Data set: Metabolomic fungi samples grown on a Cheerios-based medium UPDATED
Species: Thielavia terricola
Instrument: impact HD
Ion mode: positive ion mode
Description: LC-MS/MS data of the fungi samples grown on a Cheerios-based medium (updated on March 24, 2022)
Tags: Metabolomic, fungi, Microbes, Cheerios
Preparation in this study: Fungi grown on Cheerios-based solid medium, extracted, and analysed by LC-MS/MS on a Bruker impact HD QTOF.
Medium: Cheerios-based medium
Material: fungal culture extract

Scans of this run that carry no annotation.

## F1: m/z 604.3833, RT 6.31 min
m/z,Intensität
428.244,6
474.246,10
492.259,7
546.305,55
547.307,17
548.320,77
549.323,22
602.368,495
604.383,1000

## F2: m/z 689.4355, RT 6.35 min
m/z,Intensität
123.043,15
181.085,9
197.079,13
236.129,9
251.107,13
279.104,18
307.096,26
308.104,10
325.174,12
329.161,14
353.176,30
381.172,14
398.196,9
472.273,9
517.326,38
518.322,9
546.304,11
629.411,12
633.371,70
634.375,26
686.445,15
689.436,1000

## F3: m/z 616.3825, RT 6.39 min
m/z,Intensität
123.044,5
290.139,5
336.144,5
486.246,10
504.256,8
560.319,88
561.325,24
562.333,29
563.338,7
616.383,1000

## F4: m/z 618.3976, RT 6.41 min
m/z,Intensität
105.035,6
123.042,6
267.102,5
295.097,6
369.170,9
371.187,8
488.265,12
506.274,7
540.002,5
560.320,29
561.325,12
562.336,68
563.339,18
564.340,6
616.383,286
618.398,1000

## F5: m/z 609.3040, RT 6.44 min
m/z,Intensität
123.042,13
137.057,12
209.079,10
294.051,118
295.052,16
309.073,12
321.040,20
325.069,849
326.073,153
327.079,22
353.064,167
354.066,36
371.075,1000
372.078,176
373.081,31
606.368,23
607.382,62
609.304,278

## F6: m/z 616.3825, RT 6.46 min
m/z,Intensität
123.042,816
123.081,244
137.059,457
164.083,192
181.083,365
195.099,427
197.078,266
205.087,186
209.079,447
237.109,273
239.090,245
251.127,345
253.108,406
255.121,475
295.149,192
311.149,216
313.163,303
327.139,195
329.160,409
341.156,246
562.334,193
616.380,1000

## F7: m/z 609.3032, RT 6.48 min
m/z,Intensität
121.063,163
123.043,233
123.080,259
137.056,387
181.084,218
193.083,198
209.077,154
223.095,139
237.110,178
265.107,140
267.122,142
272.070,312
287.093,770
299.057,1000
307.153,176
309.138,144
311.153,135
323.146,214
325.070,321
331.083,255
371.075,359
609.307,141

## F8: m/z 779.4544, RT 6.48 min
m/z,Intensität
123.042,51
181.085,41
184.074,96
195.098,36
197.079,30
209.082,61
211.091,34
223.097,29
237.112,33
251.127,36
255.120,29
279.159,60
293.138,29
341.152,33
371.078,34
385.189,25
397.183,26
723.389,39
776.475,38
777.445,44
777.489,29
779.456,1000

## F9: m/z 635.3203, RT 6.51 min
m/z,Intensität
123.044,32
181.083,26
209.081,35
233.081,29
237.111,29
251.092,123
255.125,34
269.104,73
294.051,137
325.070,905
326.071,113
329.161,39
353.065,169
354.068,31
371.076,1000
372.080,198
575.358,65
576.358,30
632.415,71
633.411,46
633.453,32
635.321,290

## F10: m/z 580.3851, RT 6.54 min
m/z,Intensität
123.042,61
202.123,60
209.078,59
228.103,110
246.113,56
274.109,86
276.195,49
302.177,298
303.179,59
304.191,77
306.171,60
330.169,219
348.183,120
362.232,162
376.247,124
404.244,352
405.247,90
478.317,314
479.322,86
506.318,56
524.325,80
580.386,1000

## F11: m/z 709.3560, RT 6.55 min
m/z,Intensität
123.041,246
137.057,107
181.084,196
195.100,163
197.078,180
209.077,160
211.094,130
237.112,178
255.121,142
277.146,141
294.048,160
295.152,134
325.067,1000
326.071,107
341.158,118
351.178,154
353.066,248
367.173,131
371.074,163
409.215,119
707.444,177
709.356,675

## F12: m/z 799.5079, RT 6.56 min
m/z,Intensität
123.042,30
181.083,16
195.099,14
197.080,20
209.081,14
267.122,15
279.159,51
280.160,13
295.154,11
360.213,11
385.185,11
407.244,35
425.218,11
427.235,12
578.349,12
663.409,70
664.412,33
665.419,15
743.440,37
744.448,14
797.494,46
799.508,1000

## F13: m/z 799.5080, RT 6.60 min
m/z,Intensität
91.040,9
137.058,6
151.074,35
219.125,26
266.149,16
279.158,90
280.162,14
347.207,8
360.215,23
361.220,6
407.241,375
408.246,84
409.248,9
488.299,308
489.303,86
490.305,12
663.408,142
664.412,63
665.414,12
743.446,10
797.507,7
799.508,1000

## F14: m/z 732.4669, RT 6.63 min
m/z,Intensität
602.331,7
620.340,7
674.390,6
676.403,55
677.406,20
678.410,5
730.451,80
732.467,1000

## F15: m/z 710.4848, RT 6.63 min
m/z,Intensität
256.134,170
260.129,129
284.129,726
285.131,135
286.144,426
302.140,669
304.155,192
312.124,254
314.140,217
330.135,959
331.138,195
332.150,201
348.145,704
358.130,279
358.203,177
376.140,1000
377.144,224
386.198,426
394.151,317
404.208,273
450.213,191
506.276,134

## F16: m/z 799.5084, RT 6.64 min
m/z,Intensität
123.041,47
197.078,51
402.213,54
407.242,317
408.244,41
429.202,152
430.206,112
448.214,46
488.300,218
503.276,87
504.277,127
505.281,43
550.365,41
577.351,117
578.352,211
579.354,89
651.421,42
652.425,122
663.413,112
732.463,151
733.471,72
799.508,1000

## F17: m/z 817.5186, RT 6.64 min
m/z,Intensität
152.072,6
645.408,8
646.413,5
732.470,21
733.470,8
761.456,27
762.456,8
817.519,1000

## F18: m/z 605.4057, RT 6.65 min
m/z,Intensität
123.042,219
137.058,187
163.074,121
193.097,113
197.078,156
235.115,135
249.092,185
251.104,185
253.127,129
255.124,124
263.109,242
267.103,250
279.103,175
281.117,722
282.124,240
291.103,356
309.114,1000
310.115,229
329.162,132
355.193,182
365.174,189
603.492,172

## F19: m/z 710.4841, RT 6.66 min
m/z,Intensität
256.133,325
260.093,210
284.129,940
285.132,210
286.144,449
300.124,187
302.140,721
312.126,288
330.135,1000
331.136,179
346.130,174
348.146,554
358.131,236
358.203,508
374.125,565
376.141,684
386.197,714
387.200,193
394.149,215
404.210,259
430.187,175
460.272,315

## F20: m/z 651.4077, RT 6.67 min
m/z,Intensität
223.097,10
279.158,30
280.159,6
519.258,5
521.275,9
593.330,34
594.332,12
595.347,66
596.350,20
597.351,5
649.394,358
651.409,1000

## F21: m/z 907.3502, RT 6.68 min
m/z,Intensität
123.043,112
137.057,158
181.085,119
193.080,74
197.078,102
209.078,91
251.127,76
267.119,96
329.157,92
403.191,69
407.241,494
408.249,82
448.199,82
453.216,71
488.301,276
560.389,102
651.408,815
652.414,260
903.542,69
904.551,106
905.559,104
907.345,1000

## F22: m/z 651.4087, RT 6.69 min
m/z,Intensität
123.043,28
137.059,18
193.083,12
195.098,9
197.081,11
223.097,12
237.111,11
279.158,15
283.115,11
284.149,17
321.168,9
329.160,9
521.275,12
575.323,11
590.402,15
593.330,70
594.333,23
595.344,56
596.350,20
648.430,18
649.393,723
651.408,1000

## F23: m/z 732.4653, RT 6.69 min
m/z,Intensität
123.042,8
137.059,5
181.085,6
209.082,6
223.095,8
255.121,10
279.159,22
280.157,6
291.160,5
329.165,7
369.190,7
600.312,6
602.331,10
620.340,7
672.450,7
674.391,25
675.396,11
676.404,50
677.412,16
730.452,379
732.466,1000

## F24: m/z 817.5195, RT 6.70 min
m/z,Intensität
123.043,47
137.057,20
152.073,22
181.083,25
195.099,30
197.079,19
209.079,22
211.095,18
237.112,31
253.143,18
255.124,25
407.243,49
408.245,20
558.374,24
560.394,21
645.412,21
732.463,21
761.459,40
813.529,25
814.531,78
815.522,31
817.519,1000

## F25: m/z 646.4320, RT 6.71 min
m/z,Intensität
123.043,246
137.059,157
151.038,129
181.086,160
183.064,110
193.087,110
195.100,168
209.077,172
223.095,104
237.110,116
253.108,152
255.123,155
280.157,149
329.159,294
341.154,135
474.282,101
586.409,194
587.406,116
643.435,122
643.488,106
644.413,125
646.431,1000

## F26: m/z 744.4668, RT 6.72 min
m/z,Intensität
123.042,5
614.331,6
632.340,7
688.403,51
689.405,20
690.419,33
691.428,11
744.467,1000

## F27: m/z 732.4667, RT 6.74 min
m/z,Intensität
123.040,305
137.058,140
179.102,102
181.086,155
183.063,99
195.100,185
197.079,153
209.079,145
221.119,100
223.097,97
237.111,158
255.122,197
267.123,159
369.185,104
477.325,124
491.334,232
663.412,155
729.455,93
729.505,147
730.450,445
730.505,348
732.468,1000

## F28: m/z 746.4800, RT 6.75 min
m/z,Intensität
255.122,8
318.171,7
453.191,10
616.348,8
663.407,19
663.495,7
664.409,7
685.475,10
688.403,40
689.406,14
690.419,54
691.421,19
744.466,616
746.480,1000

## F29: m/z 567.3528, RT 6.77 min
m/z,Intensität
123.043,332
159.081,250
173.059,282
187.077,832
189.091,382
205.090,238
215.072,1000
217.086,286
219.065,976
233.082,903
235.098,334
243.067,341
261.076,797
261.151,263
263.093,602
275.130,275
279.087,591
289.143,460
307.082,438
317.139,540
318.143,207
335.153,222

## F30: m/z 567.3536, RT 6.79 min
m/z,Intensität
123.042,116
173.061,98
175.075,153
187.076,565
191.071,154
205.086,174
215.071,882
216.075,138
217.086,144
233.081,414
235.097,126
243.065,244
248.128,104
261.077,269
261.148,204
266.140,101
275.130,161
289.144,1000
290.147,111
317.139,500
363.216,116
391.213,106

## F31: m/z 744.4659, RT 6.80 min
m/z,Intensität
123.042,123
137.058,119
164.080,64
181.086,134
193.084,67
195.101,73
209.079,95
223.096,75
237.111,77
255.122,76
267.119,74
329.159,76
369.187,63
379.225,77
381.189,70
385.185,63
387.199,78
663.413,114
684.447,61
685.477,188
686.483,90
744.466,1000

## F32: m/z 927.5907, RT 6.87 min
m/z,Intensität
123.043,21
151.075,33
176.072,13
219.125,93
220.128,15
266.149,35
279.157,88
280.161,13
347.209,35
348.211,10
360.216,27
407.244,61
408.248,10
488.302,21
535.328,22
616.381,39
637.423,10
663.405,23
664.408,12
871.533,11
925.579,22
927.591,1000

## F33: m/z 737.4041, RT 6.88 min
m/z,Intensität
123.042,28
181.084,13
209.081,14
211.093,13
217.050,121
250.172,13
269.046,24
271.061,27
297.040,1000
298.043,155
299.049,31
329.159,13
343.082,691
344.085,123
345.088,25
375.307,69
376.313,35
447.328,12
645.360,12
734.518,48
735.460,17
735.511,23

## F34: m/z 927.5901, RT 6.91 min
m/z,Intensität
91.040,15
123.042,12
137.057,7
151.073,25
219.123,49
266.150,38
279.156,38
291.145,8
347.206,27
360.215,11
407.241,181
408.244,46
409.240,7
535.319,7
616.382,177
617.383,53
618.386,10
663.407,39
664.414,19
706.439,7
925.613,11
927.589,1000

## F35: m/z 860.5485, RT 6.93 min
m/z,Intensität
804.486,27
805.487,11
858.533,69
860.549,1000

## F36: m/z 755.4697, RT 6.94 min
m/z,Intensität
123.042,6
137.058,8
181.084,7
195.101,6
209.077,6
237.107,7
255.120,6
267.121,6
287.093,24
299.059,19
331.083,11
699.407,39
700.411,13
701.417,6
753.454,15
755.470,1000

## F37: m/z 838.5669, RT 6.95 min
m/z,Intensität
338.139,205
340.155,97
356.150,308
374.160,192
384.145,495
385.147,114
402.156,1000
403.158,263
420.166,297
430.150,213
430.222,98
440.207,160
448.162,435
449.165,117
458.218,463
459.220,127
476.229,104
504.223,243
514.281,295
515.285,116
532.291,117
634.358,105

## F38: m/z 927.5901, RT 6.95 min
m/z,Intensität
123.042,31
181.082,38
209.082,23
237.109,24
253.103,24
266.150,123
279.156,171
360.215,46
407.241,122
408.244,46
501.227,52
502.226,40
616.382,43
663.407,209
664.412,46
705.428,49
706.437,67
780.504,24
860.549,103
861.551,38
925.622,24
927.590,1000

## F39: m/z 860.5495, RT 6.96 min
m/z,Intensität
802.469,8
803.471,5
804.486,31
805.489,14
858.534,252
860.549,1000

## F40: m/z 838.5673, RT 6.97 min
m/z,Intensität
310.144,116
328.158,112
338.140,320
356.151,328
374.163,193
384.145,526
385.149,126
402.156,1000
403.160,242
412.214,157
420.166,284
430.150,223
430.223,112
440.208,166
448.162,376
458.217,484
459.222,155
486.284,153
504.225,205
514.281,386
515.285,135
532.293,123

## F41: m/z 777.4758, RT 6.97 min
m/z,Intensität
123.043,7
137.058,7
195.101,5
279.156,7
334.168,6
647.337,6
665.357,5
721.416,54
722.420,19
723.429,31
724.429,14
774.513,29
775.516,20
777.476,1000

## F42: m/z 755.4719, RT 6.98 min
m/z,Intensität
123.042,48
209.080,33
257.083,36
275.094,38
301.070,39
303.086,49
319.082,80
321.098,114
331.156,34
339.108,62
349.090,27
359.151,49
367.105,65
375.143,40
377.160,108
421.151,29
423.167,29
431.207,37
433.220,54
699.404,36
753.455,105
755.471,1000

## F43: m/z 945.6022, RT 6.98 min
m/z,Intensität
123.041,10
137.059,8
195.101,13
209.078,10
237.112,7
253.103,7
253.142,6
255.124,6
295.155,5
311.146,6
407.243,19
408.244,8
488.299,10
773.491,5
858.534,6
860.543,12
889.538,18
890.547,7
941.600,18
942.610,32
943.621,16
945.601,1000

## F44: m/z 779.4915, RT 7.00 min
m/z,Intensität
721.411,16
722.417,8
723.430,40
724.431,18
777.475,275
779.491,1000

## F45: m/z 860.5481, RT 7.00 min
m/z,Intensität
123.041,6
415.177,32
416.180,7
471.239,22
472.240,9
527.301,21
528.303,10
563.226,6
581.239,8
802.468,12
803.473,9
804.488,28
805.484,14
858.533,395
860.548,1000

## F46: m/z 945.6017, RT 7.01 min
m/z,Intensität
123.043,6
137.059,7
181.085,7
209.079,7
237.112,6
249.112,6
251.125,5
255.122,7
311.143,6
325.166,5
407.242,40
408.245,9
461.195,6
488.297,19
489.301,6
773.498,5
889.538,21
890.540,8
941.604,58
942.605,64
943.609,19
945.602,1000

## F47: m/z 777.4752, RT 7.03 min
m/z,Intensität
279.157,14
647.342,7
649.355,6
721.414,60
722.416,21
723.425,29
724.431,10
774.513,20
775.516,14
777.475,1000

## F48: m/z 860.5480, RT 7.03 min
m/z,Intensität
123.039,12
137.059,11
151.073,8
181.085,13
193.083,9
197.081,9
251.123,8
255.129,7
266.152,10
267.120,7
279.156,18
385.183,8
407.242,10
415.173,12
471.236,9
535.324,8
777.473,9
779.489,8
804.484,26
805.482,12
858.534,125
860.547,1000

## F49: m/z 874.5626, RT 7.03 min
m/z,Intensität
816.485,26
817.486,13
818.499,32
819.507,10
872.547,858
874.562,1000

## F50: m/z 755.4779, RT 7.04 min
m/z,Intensität
229.086,65
257.081,288
258.084,42
275.093,69
303.086,33
303.160,57
319.080,34
321.097,43
331.155,198
349.167,53
357.133,33
359.149,104
377.161,53
377.231,36
405.229,182
406.232,36
433.222,142
434.225,31
479.300,71
507.297,89
699.406,42
755.470,1000

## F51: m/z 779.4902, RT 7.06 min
m/z,Intensität
649.356,8
721.413,5
723.427,43
724.432,18
777.474,122
779.491,1000

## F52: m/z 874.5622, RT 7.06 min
m/z,Intensität
816.485,32
817.489,14
818.500,22
872.548,938
874.562,1000

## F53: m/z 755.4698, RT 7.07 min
m/z,Intensität
123.042,13
137.057,6
181.084,7
229.085,11
257.081,49
258.085,7
275.095,6
303.158,14
331.156,24
349.165,10
359.150,14
377.165,7
377.234,9
405.227,35
433.222,16
479.302,13
507.296,14
625.329,11
699.407,41
700.408,14
753.457,17
755.469,1000

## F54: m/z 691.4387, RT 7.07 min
m/z,Intensität
123.043,137
181.084,89
195.098,111
205.086,103
223.097,95
233.082,100
251.093,454
255.121,180
269.103,224
308.148,120
325.167,83
329.153,107
377.266,110
407.240,297
519.291,91
628.456,148
629.454,128
631.415,132
632.434,99
688.476,1000
689.480,609
691.440,881

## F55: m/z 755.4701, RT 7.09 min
m/z,Intensität
123.041,6
137.058,7
181.086,5
625.343,8
699.408,39
700.412,16
753.458,14
755.471,1000

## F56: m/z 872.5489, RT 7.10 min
m/z,Intensität
123.043,13
137.057,12
193.084,10
195.099,9
197.079,9
237.108,11
279.162,8
295.153,11
329.158,8
344.189,14
390.194,10
605.407,13
791.493,48
792.499,17
812.521,22
813.552,18
816.489,20
817.491,17
818.501,19
869.596,9
870.598,8
872.549,1000

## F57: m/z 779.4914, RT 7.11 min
m/z,Intensität
123.041,30
137.057,28
181.084,29
197.080,46
209.079,28
221.117,28
223.093,28
251.127,41
253.103,28
255.117,43
259.100,31
295.151,43
341.156,30
351.180,28
407.235,36
721.411,35
723.429,46
724.416,27
776.522,234
777.398,34
777.477,407
779.490,1000

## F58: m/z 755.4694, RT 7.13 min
m/z,Intensität
123.041,30
137.058,21
181.084,22
193.084,23
195.099,27
197.080,26
209.080,22
223.096,21
235.128,17
237.110,19
253.104,22
255.122,20
267.123,24
325.167,16
329.160,17
341.156,18
353.194,17
699.408,45
700.410,26
752.548,18
753.456,44
755.469,1000

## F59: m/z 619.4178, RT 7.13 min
m/z,Intensität
123.041,17
137.059,12
177.096,6
181.084,10
183.062,6
193.084,7
197.079,9
209.079,9
269.134,7
295.150,6
311.145,6
313.165,6
323.144,7
329.156,15
540.006,14
563.357,45
564.363,8
565.361,6
616.533,6
617.402,128
617.507,9
619.418,1000

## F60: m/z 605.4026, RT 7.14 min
m/z,Intensität
123.043,113
137.058,93
179.070,71
181.084,77
193.082,56
195.100,87
197.079,78
207.066,131
209.078,110
211.094,60
225.076,388
226.079,77
235.130,46
237.109,45
307.151,48
433.258,94
490.314,81
493.276,94
545.381,177
602.440,337
603.444,253
605.404,1000

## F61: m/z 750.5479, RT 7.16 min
m/z,Intensität
123.041,10
137.059,7
181.085,9
237.111,7
255.119,6
320.257,6
496.328,6
750.548,1000

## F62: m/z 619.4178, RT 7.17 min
m/z,Intensität
123.041,15
137.058,9
181.083,26
193.083,14
197.079,15
207.099,10
209.079,11
235.130,10
237.111,8
255.121,14
293.175,10
313.164,18
329.156,23
363.175,9
540.013,15
563.354,48
564.362,11
565.370,30
616.475,9
617.337,16
617.402,143
619.419,1000

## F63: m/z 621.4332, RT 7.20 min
m/z,Intensität
123.042,20
137.057,15
139.073,11
163.073,13
179.067,11
181.051,16
181.084,11
191.071,14
197.080,15
209.079,22
237.111,17
255.120,14
283.117,11
329.161,16
491.295,13
540.010,17
563.352,15
565.371,39
566.376,21
618.505,11
619.420,319
621.434,1000
